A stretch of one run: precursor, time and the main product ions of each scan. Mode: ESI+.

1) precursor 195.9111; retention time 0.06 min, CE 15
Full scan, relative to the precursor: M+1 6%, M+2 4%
strong (>30%): 162.0793 155.9895 146.0277 144.1501 136.9322 130.9192
medium (5-30%): 147.1224 137.0655 123.8636

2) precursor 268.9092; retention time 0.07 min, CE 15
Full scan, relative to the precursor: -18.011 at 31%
strong (>30%): 249.9736 249.1487 243.1585 239.9544 230.8821 228.8985 216.9424 211.7673 210.8806 210.8767 186.9167 182.0294 150.9157 133.9144 132.9058
medium (5-30%): 200.1460 185.8821 170.8633

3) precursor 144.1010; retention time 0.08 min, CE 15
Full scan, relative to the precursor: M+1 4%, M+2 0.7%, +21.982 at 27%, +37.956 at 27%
strong (>30%): 144.1041
medium (5-30%): 109.2070

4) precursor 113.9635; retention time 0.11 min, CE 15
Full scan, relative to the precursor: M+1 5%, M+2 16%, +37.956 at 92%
strong (>30%): 101.7307

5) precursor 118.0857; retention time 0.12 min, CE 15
strong (>30%): 111.4025

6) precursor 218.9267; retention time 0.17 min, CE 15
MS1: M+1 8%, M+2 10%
strong (>30%): 216.1554 213.9686 213.8726 211.9943 200.9536 194.9613 189.0675 180.8990 176.0471 162.0636 161.1668 156.0168 145.0777 138.9677 131.9316 126.0554 116.9093 115.0512 112.0609 109.8548
medium (5-30%): 180.0071 151.9237 133.9108

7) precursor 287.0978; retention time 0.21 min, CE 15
strong (>30%): 253.9046 227.8855 212.8712 210.8752 209.8715 112.8937
medium (5-30%): 238.8873 229.8729 228.9225 228.8858 227.8931 227.8756 220.9427 219.8682 210.9202 210.2371 201.8874 197.8776 191.9262 174.0139 157.8997 149.9083 121.1212 113.9080 112.9014

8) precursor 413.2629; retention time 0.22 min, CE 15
strong (>30%): 413.2668 374.7028 358.2134 355.8007 353.7611 345.3518 344.1305 327.8101 314.8706 313.8103 307.7072 297.8510 267.8529 267.8436 264.8079 256.8488 248.8313 248.8215 237.8682 217.8673 204.1049 140.8990
medium (5-30%): 313.1235

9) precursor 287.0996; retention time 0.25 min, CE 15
strong (>30%): 209.8733
medium (5-30%): 282.8431 262.2675 246.0638 245.0417 231.9815 228.8869 220.9198 210.8759 204.2325 193.9455 191.8603 191.0925 190.8705 182.9367 182.8128 171.8562 171.1292 169.9048 166.9353 156.1053 152.1085 132.9050 130.9758 130.1700 128.0485 127.9499 116.9745 113.9903
weak (<5%): 211.8814 205.0359 199.8549 170.9716 168.9524 160.8654

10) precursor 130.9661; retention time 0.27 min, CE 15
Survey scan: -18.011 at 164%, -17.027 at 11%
strong (>30%): 112.1120

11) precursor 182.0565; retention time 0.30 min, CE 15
strong (>30%): 166.1351 161.9101 149.1516 146.9397 144.9962 141.9576 141.0678 138.9654 138.9525 137.8886 135.0849 129.1600 124.0822 122.8603 108.0428

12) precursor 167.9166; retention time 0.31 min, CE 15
strong (>30%): 160.3914 131.9701 131.9192 110.9613

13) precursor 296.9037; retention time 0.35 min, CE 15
strong (>30%): 266.9673 256.2991 255.8759 227.8866 211.8862 210.8765 174.0229 173.8762 171.8562 161.1308 154.9785 149.9089 140.9186
medium (5-30%): 228.8940 209.8741 172.8575

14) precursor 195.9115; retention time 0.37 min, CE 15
strong (>30%): 186.8088 154.8036 148.9953 139.9603 120.9528 101.9755 101.1112
medium (5-30%): 160.9894 136.9333

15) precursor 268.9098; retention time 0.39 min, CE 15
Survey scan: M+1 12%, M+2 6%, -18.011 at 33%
strong (>30%): 246.9015 214.9103 212.8702 211.8798 210.8885 208.8705 194.9277 194.8681 192.9252 192.9082 192.8681 190.8735 171.8571 166.9346 162.0807 150.9092 148.9253 128.0649

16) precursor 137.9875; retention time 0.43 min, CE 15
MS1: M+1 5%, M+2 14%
strong (>30%): 135.8794 100.0899

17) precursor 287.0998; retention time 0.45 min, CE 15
strong (>30%): 268.9099 246.8642 209.8729 167.9132
medium (5-30%): 270.0760 244.8967 227.8828 217.9055 212.8799 212.8736 211.8735 210.9408 210.8789 209.9391 204.8297 192.8730 150.9122 147.9820 131.9615 120.9858 111.8933 111.8875

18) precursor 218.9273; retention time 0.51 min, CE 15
strong (>30%): 185.9377 150.9135 135.1136 118.9202
medium (5-30%): 201.0434 180.9613

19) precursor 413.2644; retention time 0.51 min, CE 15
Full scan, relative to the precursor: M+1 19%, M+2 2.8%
strong (>30%): 413.2661 413.2598 354.7599 328.8129 258.7494 220.0533 181.9803
medium (5-30%): 348.8571 333.9234 312.8392 311.8325 302.9796 293.8137 280.7948 249.8359 247.8364 247.1239 241.1047 205.8314 171.8594 156.0415

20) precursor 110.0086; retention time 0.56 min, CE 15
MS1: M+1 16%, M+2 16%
strong (>30%): 102.4483

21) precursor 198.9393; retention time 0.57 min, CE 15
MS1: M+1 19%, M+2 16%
strong (>30%): 180.0481 178.9787 163.9391 141.8869 140.9120 140.0030 138.9617 136.9270 136.9217 130.9357 126.0898 109.9653 108.9638 100.9558
medium (5-30%): 191.8923 166.9521 150.9736 112.9204 110.9589

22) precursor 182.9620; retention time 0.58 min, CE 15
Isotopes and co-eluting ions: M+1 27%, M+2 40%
strong (>30%): 153.0662 148.0889 137.0345 126.9717 124.9389 117.9859 114.9539
medium (5-30%): 145.9838 136.0344 114.0765 112.9214 102.9653 100.9760

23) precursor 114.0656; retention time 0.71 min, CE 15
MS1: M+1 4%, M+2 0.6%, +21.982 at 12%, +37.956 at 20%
strong (>30%): 114.0657
weak (<5%): 104.0563

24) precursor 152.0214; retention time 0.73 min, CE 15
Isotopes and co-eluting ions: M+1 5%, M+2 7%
strong (>30%): 138.1243 138.0557 136.0363 109.0743

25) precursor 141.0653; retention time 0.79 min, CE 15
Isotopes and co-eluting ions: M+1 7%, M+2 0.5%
strong (>30%): 141.0637 125.1064 123.1111 123.0535 114.0915 114.0558
medium (5-30%): 126.1123 123.0900 118.0667 114.0669 107.1238

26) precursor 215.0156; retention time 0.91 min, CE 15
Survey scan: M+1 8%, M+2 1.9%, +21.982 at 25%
strong (>30%): 158.0793 139.0021 136.9317 118.9206
medium (5-30%): 210.1812 191.8351 191.0702 178.0719 174.0893 170.0818 170.0741 170.0328 160.0224 158.0952 156.1042 155.0656 154.0900 151.9699 138.0517 136.8921 136.0757 130.0941 128.0484 125.9941 122.0054 120.0555 116.0708 115.8853 111.0464 110.9756 106.0602

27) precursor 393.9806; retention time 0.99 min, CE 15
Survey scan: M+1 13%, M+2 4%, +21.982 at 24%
strong (>30%): 290.8407 244.9887 201.9566 153.0638 145.9657 131.9497 116.0355 114.9486 109.9796 101.9757
medium (5-30%): 357.0607 274.0170 239.0641 233.9240 229.0023 223.2800 219.9702 219.0652 211.8683 202.1089 192.9208 189.0275 173.9558 173.0108 165.9399 164.9843 164.0101 156.9524 155.9505 137.9777 134.0627 132.9924 130.9792 129.0569 124.9904 113.0208

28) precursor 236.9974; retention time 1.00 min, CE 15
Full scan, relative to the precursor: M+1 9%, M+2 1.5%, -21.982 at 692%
strong (>30%): 179.0804 166.0703 165.0644 126.0877
medium (5-30%): 213.1589 196.0954 195.0747 192.0997 180.0863 177.0666 168.0922 165.0529 158.8663 156.8976 154.9050 154.0847 150.0797 149.0422 148.0761 148.0603 144.1040 143.0762 140.0558 138.9485 133.0738 132.9890 130.0642 121.9808 121.0490 120.9977 118.9804 113.0442 110.0342 109.0621 106.0395 105.0298

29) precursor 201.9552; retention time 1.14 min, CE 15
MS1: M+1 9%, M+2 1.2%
strong (>30%): 188.0675 164.9673 164.0035 158.1265 146.0613 144.0988 140.9203 140.0650 122.0711 119.0327 118.8960 118.0951
medium (5-30%): 187.9164 165.0473 136.0616 134.0589 130.0644

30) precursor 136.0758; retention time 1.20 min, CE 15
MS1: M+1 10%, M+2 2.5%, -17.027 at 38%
strong (>30%): 107.0480

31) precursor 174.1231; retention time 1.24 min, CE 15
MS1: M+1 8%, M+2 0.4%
strong (>30%): 174.1241 163.0633 158.9552 156.2055 149.1467 143.8701 136.0737 133.0747 132.0827 128.0628 118.9182 117.9883 113.9987 110.1098
medium (5-30%): 169.0158 159.0938 159.0512 157.8457 144.0802 127.0536 126.9074 120.0815

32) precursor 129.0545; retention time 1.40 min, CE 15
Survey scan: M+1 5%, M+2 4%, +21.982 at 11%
strong (>30%): 117.0581 114.0326

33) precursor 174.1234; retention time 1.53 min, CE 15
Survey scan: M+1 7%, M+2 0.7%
strong (>30%): 130.0683 130.0648
medium (5-30%): 132.0436 128.0434 125.0745 124.8950 121.0838 118.9209 118.0666 103.0531

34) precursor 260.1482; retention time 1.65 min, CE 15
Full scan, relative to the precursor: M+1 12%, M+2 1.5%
strong (>30%): 260.1454 245.8441 236.2562 224.0542 214.0739 201.0776 190.0846 189.0736 186.0952 182.1154 180.9790 179.8898 175.0884 171.0681 170.2049 144.1013 136.0323 133.0323 127.0506 125.0249 118.9303 110.0663 102.0158 101.0837
medium (5-30%): 215.1074 198.9671 191.0559 176.0726 159.1059 157.0997 156.9935 151.0774 146.0582 146.0287 128.0143 109.9929

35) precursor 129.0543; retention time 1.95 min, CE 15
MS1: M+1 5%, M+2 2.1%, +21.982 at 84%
strong (>30%): 117.0585 104.0512 104.0479
medium (5-30%): 118.0511 116.0520 115.0537 105.1264 105.0502 103.0549

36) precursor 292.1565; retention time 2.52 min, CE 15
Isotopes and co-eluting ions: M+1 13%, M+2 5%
strong (>30%): 292.1604 292.1537 287.1307 285.8977 282.0142 275.1093 273.1313 264.8638 264.1746 257.1145 252.0509 247.1796 232.1496 231.9372 225.1002 218.0123 205.0597 202.0845 192.9761 183.0758 177.0916 175.9219 173.0418 172.0796 156.9905 153.0527 147.9810 145.1061 144.1028 140.0871 137.0626 131.0883 131.0503 119.0494 118.0623 110.0617

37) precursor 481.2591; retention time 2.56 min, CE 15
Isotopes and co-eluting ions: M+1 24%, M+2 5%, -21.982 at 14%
strong (>30%): 203.0698
medium (5-30%): 305.1584 304.1505 204.0741 188.0468 177.0534 172.0466 171.0426 161.0607 160.0497 147.0807 143.0488 121.0288 115.0542 103.0539
weak (<5%): 429.1635 309.1609 306.1260 305.1021 189.0539 161.0546 147.0430 132.0570

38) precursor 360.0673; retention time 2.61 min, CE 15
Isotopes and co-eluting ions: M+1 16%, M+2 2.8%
strong (>30%): 325.1152 315.1317 310.1926 301.1208 282.1104 281.3540 279.9395 274.1058 274.0327 227.0822 223.1300 213.1000 199.9819 199.0883 191.9833 188.0063 184.1012 184.0336 172.9671 161.0081 154.9886 154.0848 144.0471 144.0433 143.0839 128.0013 126.9940 110.9766
medium (5-30%): 270.1528 257.0959 255.1143 242.0803 197.1044 185.0443 145.0515 131.0834

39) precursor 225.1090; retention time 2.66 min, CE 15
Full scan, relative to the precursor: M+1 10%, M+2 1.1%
strong (>30%): 225.1082 218.8067 209.1308 203.1530 188.1565 180.0470 179.1196 179.1141 178.1033 177.1159 167.0720 165.0437 161.8861 154.0761 153.0637 151.1210 149.0648 143.0880 137.0269 136.0922 132.9053 127.0536 122.0778 118.0643 117.0696 116.1068 115.0535 110.8426 108.1110 108.0248 102.0947
medium (5-30%): 161.8640 161.1059 144.0419 134.0835 110.0492

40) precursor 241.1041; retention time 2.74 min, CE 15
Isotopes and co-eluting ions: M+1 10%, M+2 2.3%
strong (>30%): 209.2251 196.0802 196.0726 185.9305 184.0768 183.0693 168.0822 167.0722 154.1364 153.1024 144.8190 144.0792 141.0677 135.0133 130.0645 128.0619 122.9883
medium (5-30%): 225.1451 217.0878 198.0754 192.2250 179.9885 174.7891 174.0721 172.0577 162.0501 151.0581 148.1122 143.1231 142.0076 141.9841 141.0730 140.0014 139.1740 127.0541 111.1227

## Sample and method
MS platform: Waters SYNAPT G2-S
